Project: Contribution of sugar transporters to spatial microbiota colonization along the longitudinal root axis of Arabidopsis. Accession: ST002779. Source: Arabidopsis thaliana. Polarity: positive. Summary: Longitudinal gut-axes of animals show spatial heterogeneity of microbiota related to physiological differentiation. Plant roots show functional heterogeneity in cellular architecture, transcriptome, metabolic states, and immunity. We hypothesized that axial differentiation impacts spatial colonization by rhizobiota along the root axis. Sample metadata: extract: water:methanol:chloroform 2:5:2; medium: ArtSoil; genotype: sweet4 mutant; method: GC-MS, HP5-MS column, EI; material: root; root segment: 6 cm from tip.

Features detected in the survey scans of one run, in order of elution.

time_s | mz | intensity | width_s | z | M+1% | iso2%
895 | 316.1 | 2.7e3 | 2 | - | - | -
895 | 334.1 | 2.6e3 | 2 | - | - | -
895 | 171.0 | 2.4e3 | 3 | - | - | -
895 | 261.1 | 2.3e3 | 2 | - | - | -
895 | 263.1 | 2.2e3 | 2 | - | - | -
895 | 67.0 | 2.2e3 | 4 | - | - | -
895 | 256.0 | 2.2e3 | 2 | - | - | -
895 | 111.0 | 2.1e3 | 3 | - | - | -
895 | 86.0 | 2.0e3 | 3 | - | - | -
895 | 335.1 | 1.9e3 | 2 | - | - | -
895 | 405.1 | 1.9e3 | 2 | - | - | -
895 | 306.1 | 1.5e4 | 2 | - | - | -
895 | 376.2 | 1.5e4 | 2 | 1 | 34 | 18
895 | 246.1 | 9.6e3 | 2 | - | - | -
895 | 245.1 | 9.0e3 | 2 | - | - | -
895 | 342.1 | 5.5e3 | 2 | - | - | -
895 | 259.1 | 5.1e3 | 2 | - | - | -
895 | 304.1 | 5.0e3 | 2 | - | - | -
895 | 464.2 | 4.0e3 | 2 | - | - | -
895 | 128.0 | 3.9e3 | 3 | - | - | -
895 | 96.0 | 3.6e3 | 2 | - | - | -
895 | 260.1 | 3.5e3 | 2 | - | - | -
895 | 154.0 | 3.5e3 | 2 | - | - | -
895 | 358.1 | 3.1e3 | 2 | - | - | -
895 | 343.1 | 3.1e3 | 2 | - | - | -
895 | 141.0 | 2.9e3 | 2 | - | - | -
895 | 349.1 | 2.6e3 | 2 | - | - | -
895 | 448.2 | 2.2e3 | 2 | 1 | 47 | -
895 | 379.1 | 2.1e3 | 2 | 1 | 39 | -
895 | 284.0 | 2.0e3 | 2 | - | - | -
895 | 465.2 | 2.0e3 | 2 | - | - | -
895 | 180.0 | 1.9e3 | 2 | - | - | -
895 | 168.0 | 1.9e3 | 2 | - | - | -
895 | 202.1 | 1.0e4 | 3 | - | - | -
896 | 328.1 | 4.0e3 | 3 | - | - | -
897 | 280.1 | 2.9e3 | 2 | - | - | -
897 | 179.0 | 2.2e3 | 2 | - | - | -
898 | 245.1 | 2.8e3 | 2 | - | - | -
898 | 299.1 | 2.1e3 | 2 | - | - | -
901 | 244.0 | 2.7e3 | 2 | - | - | -
901 | 205.1 | 1.5e4 | 2 | 1 | 23 | -
901 | 189.0 | 2.8e3 | 3 | - | - | -
901 | 217.1 | 1.3e4 | 2 | - | - | -
901 | 229.1 | 1.9e3 | 2 | - | - | -
901 | 307.1 | 4.8e3 | 2 | 1 | 24 | -
904 | 374.1 | 6.9e3 | 2 | 1 | 32 | 15
904 | 188.0 | 2.4e3 | 3 | - | - | -
904 | 319.1 | 3.5e3 | 2 | - | - | -
905 | 160.0 | 2.3e3 | 2 | - | - | -
905 | 333.1 | 5.8e3 | 3 | - | - | -
906 | 205.1 | 6.2e3 | 3 | 1 | 25 | -
906 | 334.1 | 2.7e3 | 2 | - | - | -
906 | 332.1 | 1.1e4 | 2 | - | - | -
908 | 281.0 | 2.8e3 | 2 | - | - | -
910 | 103.0 | 7.2e3 | 2 | - | - | -
910 | 205.1 | 4.3e3 | 2 | - | - | -
910 | 189.0 | 4.0e3 | 2 | - | - | -
910 | 271.1 | 3.6e3 | 2 | 1 | 24 | 17
910 | 361.2 | 1.3e4 | 2 | 1 | 34 | 19
910 | 204.1 | 9.6e3 | 2 | - | - | -
910 | 129.0 | 6.3e3 | 2 | - | - | -
910 | 169.0 | 4.0e3 | 2 | - | - | -
910 | 332.1 | 3.9e3 | 2 | - | - | -
910 | 243.1 | 3.7e3 | 2 | - | - | -
910 | 191.0 | 3.6e3 | 2 | - | - | -
910 | 157.0 | 3.1e3 | 2 | - | - | -
910 | 244.1 | 2.6e3 | 1 | - | - | -
910 | 170.1 | 2.3e3 | 2 | - | - | -
910 | 331.1 | 1.8e3 | 2 | - | - | -
911 | 319.1 | 2.8e3 | 3 | - | - | -
920 | 333.1 | 6.2e3 | 2 | 1 | 31 | 18
920 | 292.1 | 6.0e3 | 2 | - | - | -
920 | 142.0 | 2.5e3 | 2 | - | - | -
920 | 132.0 | 2.4e3 | 3 | - | - | -
920 | 102.0 | 2.0e3 | 2 | - | - | -
920 | 117.0 | 1.3e4 | 2 | - | - | -
920 | 332.1 | 6.5e3 | 2 | - | - | -
920 | 143.0 | 6.1e3 | 2 | - | - | -
920 | 244.1 | 4.5e3 | 2 | - | - | -
920 | 170.0 | 4.1e3 | 2 | - | - | -
920 | 145.0 | 3.0e3 | 2 | - | - | -
920 | 307.1 | 2.9e3 | 2 | 1 | 16 | -
920 | 160.0 | 2.5e3 | 2 | - | - | -
920 | 118.0 | 2.4e3 | 2 | - | - | -
920 | 347.1 | 2.4e3 | 2 | 1 | 28 | -
920 | 135.0 | 2.3e3 | 2 | - | - | -
920 | 119.0 | 2.3e3 | 2 | - | - | -
920 | 159.0 | 2.1e3 | 2 | - | - | -
920 | 247.1 | 2.1e3 | 2 | - | - | -
920 | 175.0 | 2.1e3 | 3 | - | - | -
920 | 158.0 | 2.0e3 | 2 | - | - | -
920 | 133.0 | 1.5e4 | 2 | - | - | -
920 | 131.0 | 1.2e4 | 3 | - | - | -
920 | 231.1 | 1.1e4 | 2 | 1 | 26 | 28
920 | 305.1 | 1.1e4 | 2 | - | - | -
920 | 243.1 | 9.8e3 | 2 | - | - | -
920 | 207.0 | 9.6e3 | 2 | 1 | 25 | -
920 | 203.1 | 9.6e3 | 2 | - | - | -
920 | 319.1 | 9.4e3 | 2 | 1 | 35 | 22
920 | 169.0 | 8.0e3 | 2 | - | - | -
920 | 157.0 | 7.7e3 | 2 | - | - | -
920 | 190.1 | 7.6e3 | 2 | - | - | -
920 | 435.2 | 7.4e3 | 2 | 1 | 39 | 20
920 | 291.1 | 6.7e3 | 2 | - | - | -
920 | 130.0 | 6.3e3 | 2 | - | - | -
920 | 271.1 | 6.0e3 | 2 | - | - | -
920 | 221.0 | 5.8e3 | 2 | - | - | -
920 | 345.1 | 5.1e3 | 2 | 1 | 34 | -
920 | 306.1 | 4.5e3 | 2 | - | - | -
920 | 89.0 | 4.5e3 | 2 | - | - | -
920 | 317.1 | 4.4e3 | 2 | - | - | -
920 | 72.1 | 3.9e3 | 2 | - | - | -
920 | 229.1 | 3.8e3 | 2 | - | - | -
920 | 245.1 | 3.6e3 | 2 | - | - | -
920 | 161.0 | 3.2e3 | 2 | - | - | -
920 | 116.0 | 3.0e3 | 2 | - | - | -
920 | 230.1 | 3.0e3 | 2 | - | - | -
920 | 242.0 | 2.9e3 | 2 | - | - | -
920 | 155.0 | 2.5e3 | 2 | - | - | -
920 | 115.0 | 2.5e3 | 3 | - | - | -
920 | 215.1 | 2.4e3 | 2 | - | - | -
920 | 163.0 | 2.4e3 | 2 | - | - | -
920 | 393.1 | 2.1e3 | 2 | - | - | -
920 | 272.0 | 2.0e3 | 2 | - | - | -
920 | 293.1 | 2.0e3 | 2 | - | - | -
920 | 222.0 | 1.9e3 | 2 | - | - | -
920 | 101.0 | 4.6e3 | 2 | - | - | -
920 | 331.1 | 3.2e3 | 2 | - | - | -
920 | 216.1 | 2.1e3 | 2 | - | - | -
920 | 113.0 | 2.1e3 | 2 | - | - | -
920 | 177.0 | 2.0e3 | 2 | - | - | -
920 | 303.1 | 1.8e3 | 2 | - | - | -
920 | 265.0 | 1.8e3 | 2 | - | - | -
923 | 291.1 | 4.6e3 | 2 | - | - | -
923 | 247.1 | 2.1e3 | 2 | - | - | -
926 | 333.1 | 3.6e3 | 2 | 1 | 31 | 18
926 | 175.1 | 2.9e3 | 2 | - | - | -
926 | 161.0 | 2.5e3 | 2 | - | - | -
926 | 277.1 | 2.1e3 | 2 | 1 | 32 | -
926 | 237.1 | 6.6e3 | 2 | 1 | 25 | -
926 | 203.1 | 2.0e3 | 3 | - | - | -
926 | 221.0 | 1.9e3 | 3 | - | - | -
927 | 348.2 | 3.9e3 | 2 | 1 | 31 | 21
927 | 382.1 | 2.2e3 | 2 | 1 | 35 | -
927 | 423.2 | 2.1e3 | 2 | 1 | 41 | 15
927 | 263.1 | 1.9e3 | 2 | - | - | -
927 | 201.1 | 2.8e3 | 5 | - | - | -
928 | 211.0 | 4.1e3 | 2 | - | - | -
928 | 243.0 | 2.8e3 | 2 | - | - | -
928 | 340.0 | 2.1e3 | 1 | 1 | 32 | -
929 | 447.1 | 2.9e3 | 1 | 1 | 34 | 17
932 | 116.0 | 7.5e3 | 2 | - | - | -
932 | 161.1 | 4.0e3 | 2 | 1 | 17 | -
932 | 117.1 | 1.5e4 | 3 | 1 | 15 | -
932 | 361.2 | 3.9e3 | 2 | 1 | 40 | 17
933 | 286.2 | 9.0e3 | 2 | 1 | 25 | -
933 | 175.0 | 2.4e3 | 2 | - | - | -
933 | 291.1 | 4.3e3 | 2 | - | - | -
933 | 102.0 | 2.4e3 | 3 | - | - | -
933 | 189.0 | 1.6e4 | 2 | - | - | -
933 | 307.1 | 1.4e4 | 2 | 1 | 24 | 12
933 | 277.1 | 1.2e4 | 2 | 1 | 31 | 22
933 | 359.1 | 1.1e4 | 2 | 1 | 31 | -
933 | 204.1 | 1.1e4 | 2 | - | - | -
933 | 433.2 | 1.1e4 | 2 | 1 | 41 | -
933 | 129.0 | 9.8e3 | 2 | - | - | -
933 | 191.1 | 9.0e3 | 3 | 1 | 20 | 15
933 | 157.0 | 8.7e3 | 2 | 1 | 15 | 15
933 | 229.1 | 7.8e3 | 2 | 1 | 27 | 29
933 | 435.2 | 7.5e3 | 2 | 1 | 39 | 25
933 | 331.1 | 7.2e3 | 2 | 1 | 33 | -
933 | 143.0 | 6.5e3 | 2 | 1 | 17 | -
933 | 245.1 | 4.2e3 | 2 | 1 | 24 | -
933 | 190.0 | 4.0e3 | 2 | - | - | -
933 | 220.1 | 3.0e3 | 2 | - | - | -
933 | 406.2 | 2.3e3 | 2 | - | - | -
933 | 379.1 | 2.1e3 | 2 | 1 | 31 | 25
933 | 407.1 | 2.0e3 | 2 | - | - | -
933 | 345.1 | 4.8e3 | 2 | 1 | 35 | 21
933 | 423.2 | 2.7e3 | 2 | - | - | -
933 | 405.1 | 2.2e3 | 2 | - | - | -
935 | 297.1 | 3.7e3 | 3 | 1 | 27 | -
935 | 270.2 | 2.5e3 | 2 | - | - | -
935 | 221.1 | 8.8e3 | 3 | - | - | -
935 | 222.0 | 2.5e3 | 3 | - | - | -
935 | 295.1 | 4.5e3 | 3 | 1 | 29 | -
935 | 281.0 | 3.7e3 | 2 | - | - | -
936 | 140.0 | 3.8e3 | 2 | - | - | -
936 | 246.1 | 3.5e3 | 2 | - | - | -
938 | 99.0 | 9.0e3 | 2 | - | - | -
938 | 101.0 | 6.3e3 | 2 | - | - | -
938 | 107.0 | 4.7e3 | 2 | - | - | -
938 | 230.1 | 4.3e3 | 2 | - | - | -
938 | 87.0 | 3.9e3 | 2 | - | - | -
938 | 182.1 | 3.3e3 | 2 | - | - | -
938 | 209.1 | 2.3e3 | 2 | - | - | -
938 | 141.0 | 2.0e3 | 2 | - | - | -
938 | 134.0 | 1.7e4 | 2 | - | - | -
938 | 229.1 | 1.5e4 | 2 | - | - | -
938 | 171.1 | 1.5e4 | 2 | 1 | 17 | -
938 | 67.1 | 1.4e4 | 2 | - | - | -
938 | 72.1 | 1.4e4 | 2 | - | - | -
938 | 111.1 | 1.3e4 | 2 | - | - | -
938 | 257.2 | 1.3e4 | 2 | - | - | -
938 | 84.1 | 1.2e4 | 2 | - | - | -
938 | 71.1 | 1.2e4 | 2 | - | - | -
938 | 61.0 | 1.2e4 | 2 | 1 | 8 | 8
938 | 105.0 | 1.1e4 | 2 | 1 | 14 | -
938 | 299.2 | 1.1e4 | 2 | 1 | 28 | 10
938 | 89.0 | 1.1e4 | 2 | - | - | -
938 | 85.1 | 1.0e4 | 2 | - | - | -
938 | 227.1 | 9.9e3 | 2 | 1 | 19 | -
938 | 109.1 | 9.5e3 | 2 | - | - | -
938 | 70.1 | 8.7e3 | 2 | - | - | -
938 | 188.1 | 8.1e3 | 2 | - | - | -
938 | 215.1 | 7.8e3 | 2 | - | - | -
938 | 173.1 | 7.6e3 | 2 | - | - | -
938 | 112.1 | 7.5e3 | 2 | - | - | -
938 | 199.1 | 6.5e3 | 2 | 1 | 24 | -
938 | 241.1 | 6.4e3 | 2 | 1 | 27 | -
938 | 135.0 | 6.4e3 | 2 | 1 | 14 | 25
938 | 283.2 | 6.3e3 | 2 | 1 | 28 | -
938 | 157.0 | 5.7e3 | 2 | - | - | -
938 | 121.0 | 5.3e3 | 2 | 1 | 16 | -
938 | 96.1 | 5.2e3 | 2 | - | - | -
938 | 115.0 | 5.1e3 | 2 | - | - | -
938 | 174.1 | 5.0e3 | 2 | - | - | -
938 | 327.3 | 4.7e3 | 2 | - | - | -
938 | 125.1 | 4.7e3 | 2 | - | - | -
938 | 82.0 | 4.5e3 | 2 | - | - | -
938 | 68.1 | 4.1e3 | 2 | - | - | -
938 | 123.1 | 4.1e3 | 2 | - | - | -
938 | 311.2 | 3.8e3 | 2 | - | - | -
938 | 86.0 | 3.7e3 | 2 | - | - | -
938 | 113.0 | 3.5e3 | 2 | - | - | -
938 | 216.1 | 3.0e3 | 3 | - | - | -
938 | 153.1 | 3.0e3 | 1 | - | - | -
938 | 155.0 | 2.8e3 | 2 | - | - | -
938 | 110.0 | 2.5e3 | 2 | - | - | -
938 | 88.0 | 2.4e3 | 2 | - | - | -
938 | 168.1 | 2.1e3 | 2 | - | - | -
938 | 90.0 | 2.0e3 | 2 | - | - | -
938 | 142.0 | 1.9e3 | 3 | - | - | -
938 | 167.1 | 1.9e3 | 2 | - | - | -
938 | 163.1 | 1.9e3 | 2 | - | - | -
938 | 213.1 | 6.7e3 | 2 | 1 | 25 | -
938 | 195.1 | 5.9e3 | 2 | - | - | -
938 | 93.1 | 5.5e3 | 2 | - | - | -
938 | 154.1 | 4.6e3 | 2 | - | - | -
938 | 255.1 | 4.2e3 | 2 | 1 | 28 | -
938 | 258.1 | 3.9e3 | 2 | - | - | -
938 | 91.0 | 3.3e3 | 2 | - | - | -
938 | 139.1 | 2.9e3 | 2 | - | - | -
938 | 169.0 | 2.0e3 | 2 | - | - | -
938 | 94.1 | 2.0e3 | 2 | - | - | -
938 | 361.1 | 2.7e3 | 2 | 1 | 38 | 22
942 | 155.0 | 2.6e3 | 2 | - | - | -
942 | 117.0 | 1.5e4 | 2 | 1 | 13 | -
942 | 169.1 | 5.5e3 | 2 | - | - | -
942 | 98.0 | 2.9e3 | 2 | - | - | -
942 | 113.0 | 2.2e3 | 2 | - | - | -
942 | 277.1 | 1.9e3 | 2 | - | - | -
942 | 217.1 | 1.0e4 | 4 | - | - | -
942 | 238.2 | 8.1e3 | 2 | 1 | 28 | 8
942 | 292.1 | 7.5e3 | 2 | - | - | -
942 | 129.0 | 6.0e3 | 2 | - | - | -
942 | 333.1 | 9.1e3 | 2 | 1 | 33 | 19
942 | 305.1 | 7.5e3 | 2 | 1 | 34 | 29
942 | 319.1 | 6.2e3 | 4 | - | - | -
942 | 205.1 | 5.8e3 | 4 | - | - | -
942 | 293.1 | 2.7e3 | 2 | - | - | -
942 | 320.1 | 2.3e3 | 3 | - | - | -
942 | 359.1 | 2.1e3 | 2 | 1 | 39 | -
942 | 219.0 | 1.9e3 | 4 | - | - | -
943 | 318.1 | 2.4e3 | 2 | - | - | -
944 | 234.0 | 8.7e3 | 2 | 1 | 25 | 13
944 | 201.1 | 2.8e3 | 2 | - | - | -
944 | 206.0 | 5.4e3 | 2 | - | - | -
944 | 264.0 | 4.6e3 | 2 | - | - | -
944 | 220.1 | 4.4e3 | 2 | - | - | -
947 | 143.0 | 4.0e3 | 2 | - | - | -
947 | 144.0 | 3.1e3 | 2 | - | - | -
947 | 232.0 | 2.5e3 | 2 | - | - | -
947 | 366.1 | 1.8e3 | 2 | 1 | 39 | -
953 | 156.1 | 6.1e3 | 2 | - | - | -
953 | 221.0 | 5.2e3 | 2 | 1 | 24 | 13
953 | 155.0 | 3.6e3 | 2 | - | - | -
953 | 128.0 | 2.8e3 | 2 | - | - | -
953 | 354.1 | 5.8e3 | 2 | 1 | 36 | 15
953 | 339.0 | 1.9e3 | 2 | 1 | 28 | -
955 | 333.1 | 4.8e3 | 2 | - | - | -
955 | 292.1 | 2.2e3 | 2 | - | - | -
955 | 334.1 | 1.9e3 | 2 | - | - | -
956 | 172.1 | 2.8e3 | 3 | - | - | -
956 | 102.0 | 1.9e3 | 3 | - | - | -
956 | 74.0 | 6.8e3 | 3 | - | - | -
956 | 101.0 | 5.2e3 | 3 | - | - | -
956 | 171.0 | 3.2e3 | 6 | - | - | -
956 | 188.0 | 2.9e3 | 3 | - | - | -
956 | 115.0 | 2.6e3 | 3 | - | - | -
956 | 244.0 | 2.5e3 | 3 | - | - | -
957 | 359.1 | 6.7e3 | 2 | 1 | 33 | 21
957 | 374.1 | 5.9e3 | 2 | 1 | 35 | 19
957 | 116.0 | 3.8e3 | 3 | - | - | -
957 | 174.0 | 2.2e3 | 2 | - | - | -
957 | 100.0 | 1.2e4 | 3 | - | - | -
957 | 173.0 | 3.1e3 | 3 | - | - | -
957 | 132.0 | 2.4e3 | 4 | - | - | -
957 | 99.0 | 2.0e3 | 4 | - | - | -
960 | 243.1 | 1.6e4 | 2 | 1 | 23 | 8
960 | 260.1 | 4.0e3 | 2 | - | - | -
960 | 227.0 | 3.7e3 | 2 | - | - | -
960 | 202.0 | 2.7e3 | 2 | - | - | -
960 | 186.0 | 2.6e3 | 2 | - | - | -
960 | 257.1 | 2.2e3 | 3 | - | - | -
960 | 158.0 | 1.9e3 | 2 | - | - | -
960 | 233.1 | 1.8e3 | 2 | - | - | -
960 | 129.0 | 6.7e3 | 2 | - | - | -
960 | 383.1 | 3.3e3 | 2 | 1 | 30 | 20
960 | 84.0 | 1.9e3 | 6 | - | - | -
961 | 290.1 | 2.6e3 | 1 | - | - | -
962 | 187.0 | 2.3e3 | 2 | - | - | -
963 | 308.1 | 1.3e4 | 2 | 1 | 26 | 12
963 | 146.1 | 4.4e3 | 2 | - | - | -
964 | 323.1 | 1.9e3 | 2 | - | - | -
965 | 322.1 | 2.1e3 | 5 | - | - | -
965 | 205.1 | 5.4e3 | 6 | - | - | -
966 | 319.1 | 3.1e3 | 6 | - | - | -
966 | 217.1 | 1.5e4 | 8 | - | - | -
966 | 243.0 | 2.5e3 | 2 | - | - | -
966 | 361.2 | 8.8e3 | 2 | 1 | 38 | 26
966 | 204.1 | 6.5e3 | 3 | - | - | -
966 | 169.0 | 2.4e3 | 2 | - | - | -
966 | 271.0 | 2.1e3 | 2 | - | - | -
970 | 319.1 | 2.0e3 | 2 | - | - | -
973 | 245.0 | 1.9e3 | 3 | - | - | -
974 | 143.0 | 3.0e3 | 2 | - | - | -
974 | 456.2 | 8.1e3 | 2 | 1 | 34 | 22
974 | 442.2 | 4.0e3 | 2 | - | - | -
974 | 243.1 | 2.6e3 | 2 | - | - | -
974 | 443.2 | 2.4e3 | 2 | 1 | 31 | -
975 | 129.0 | 1.5e4 | 2 | - | - | -
975 | 133.0 | 1.3e4 | 2 | - | - | -
975 | 320.1 | 1.3e4 | 2 | 1 | 33 | 9
975 | 433.2 | 1.2e4 | 2 | 1 | 43 | 23
975 | 103.0 | 1.1e4 | 2 | 1 | 16 | -
975 | 441.2 | 8.2e3 | 2 | - | - | -
975 | 205.1 | 7.0e3 | 2 | - | - | -
975 | 393.2 | 6.2e3 | 2 | 1 | 42 | 28
975 | 507.2 | 5.3e3 | 2 | 1 | 47 | 30
975 | 189.0 | 3.5e3 | 2 | - | - | -
975 | 382.1 | 3.3e3 | 2 | 1 | 40 | 19
975 | 130.0 | 3.2e3 | 3 | - | - | -
975 | 292.1 | 3.1e3 | 2 | - | - | -
975 | 190.0 | 2.7e3 | 2 | - | - | -
975 | 177.0 | 2.4e3 | 2 | - | - | -
975 | 161.0 | 2.2e3 | 2 | - | - | -
975 | 419.2 | 2.2e3 | 2 | 1 | 43 | 28
975 | 157.0 | 2.1e3 | 2 | - | - | -
975 | 231.0 | 1.8e3 | 2 | - | - | -
975 | 215.0 | 1.8e3 | 2 | - | - | -
975 | 135.0 | 1.8e3 | 3 | - | - | -
975 | 432.2 | 1.4e4 | 2 | - | - | -
975 | 367.2 | 1.3e4 | 2 | 1 | 35 | 21
975 | 221.1 | 1.1e4 | 2 | 1 | 25 | 16
975 | 291.1 | 8.3e3 | 2 | - | - | -
975 | 293.1 | 5.7e3 | 2 | 1 | 30 | 19
975 | 206.0 | 3.2e3 | 2 | - | - | -
975 | 230.1 | 2.9e3 | 2 | - | - | -
975 | 343.1 | 2.7e3 | 2 | - | - | -
975 | 304.1 | 2.2e3 | 2 | - | - | -
975 | 203.0 | 1.9e3 | 3 | - | - | -
975 | 66.9 | 1.8e3 | 14 | - | - | -
976 | 355.0 | 4.8e3 | 2 | 1 | 39 | 29
976 | 281.0 | 4.2e3 | 2 | 1 | 32 | 17
976 | 232.1 | 9.3e3 | 2 | - | - | -
977 | 358.1 | 4.2e3 | 2 | 1 | 28 | 11
977 | 233.0 | 2.9e3 | 2 | - | - | -
981 | 117.0 | 5.5e3 | 2 | - | - | -
981 | 327.2 | 4.5e3 | 2 | 1 | 30 | -
981 | 132.0 | 3.1e3 | 2 | - | - | -
981 | 145.0 | 1.8e3 | 2 | - | - | -
986 | 84.0 | 1.9e3 | 3 | - | - | -
986 | 205.1 | 1.7e4 | 2 | 1 | 23 | -
986 | 103.0 | 7.9e3 | 2 | 1 | 13 | -
986 | 129.0 | 4.3e3 | 2 | - | - | -
986 | 157.0 | 3.8e3 | 2 | - | - | -
986 | 204.1 | 3.4e3 | 2 | - | - | -
986 | 191.1 | 2.7e3 | 3 | - | - | -
986 | 97.0 | 2.1e3 | 2 | - | - | -
986 | 83.0 | 2.1e3 | 2 | - | - | -
986 | 217.1 | 1.2e4 | 2 | 1 | 24 | 13
986 | 262.1 | 4.0e3 | 2 | - | - | -
986 | 229.1 | 3.0e3 | 2 | - | - | -
986 | 89.0 | 2.5e3 | 2 | - | - | -
986 | 189.0 | 1.8e3 | 2 | - | - | -
987 | 327.3 | 1.2e4 | 2 | 1 | 28 | 10
988 | 357.1 | 2.1e3 | 3 | 1 | 38 | 25
989 | 305.1 | 2.3e3 | 4 | - | - | -
989 | 299.0 | 2.2e3 | 3 | 1 | 25 | -
